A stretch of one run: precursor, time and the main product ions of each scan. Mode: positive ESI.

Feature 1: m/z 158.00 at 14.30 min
m/z 125.0026 [100], 106.9920 [49], 97.0077 [41], 78.9973 [10]

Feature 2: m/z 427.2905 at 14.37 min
m/z 83.0493 [100], 127.0753 [44], 141.0910 [30], 87.0442 [18], 159.1013 [16], 129.0909 [14], 81.0699 [13], 101.0597 [6], 99.0440 [4], 293.1954 [4]

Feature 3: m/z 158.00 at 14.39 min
m/z 125.0026 [100], 106.9921 [50], 97.0077 [42], 78.9973 [10]

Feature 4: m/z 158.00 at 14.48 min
m/z 125.0026 [100], 106.9920 [54], 97.0076 [45], 78.9972 [11]

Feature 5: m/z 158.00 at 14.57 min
m/z 125.0025 [100], 106.9919 [47], 97.0076 [42], 78.9972 [10]

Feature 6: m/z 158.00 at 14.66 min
m/z 125.0026 [100], 106.9920 [51], 97.0076 [44], 78.9972 [10]

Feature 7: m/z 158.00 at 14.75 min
m/z 125.0025 [100], 106.9920 [50], 97.0077 [41], 78.9972 [10]

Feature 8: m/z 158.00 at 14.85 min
m/z 125.0025 [100], 106.9919 [53], 97.0076 [41], 78.9972 [10]

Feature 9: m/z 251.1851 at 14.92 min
m/z 117.0910 [100], 232.9286 [12], 251.1858 [10], 195.8393 [5], 104.0093 [5]

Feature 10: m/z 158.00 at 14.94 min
m/z 125.0025 [100], 106.9919 [49], 97.0076 [42], 78.9972 [10]

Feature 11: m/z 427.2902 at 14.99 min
m/z 83.0493 [100], 127.0755 [51], 141.0910 [34], 87.0441 [16], 81.0700 [16], 129.0911 [15], 101.0595 [14], 159.1019 [14], 85.0652 [6], 99.0443 [5], 217.1433 [5], 293.1954 [5], 103.9619 [4]

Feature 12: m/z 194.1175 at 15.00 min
m/z 194.1174 [100], 135.0442 [50], 149.0601 [14], 176.1782 [5]

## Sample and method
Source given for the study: environmental samples
Mass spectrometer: Q Exactive
Preparation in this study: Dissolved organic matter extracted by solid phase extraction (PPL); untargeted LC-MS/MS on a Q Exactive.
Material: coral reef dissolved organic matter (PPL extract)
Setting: coral reef incubation experiment
Extract: solid phase extraction PPL
Data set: Coral reef DOM - REACTOME Hawaii 2017
Repository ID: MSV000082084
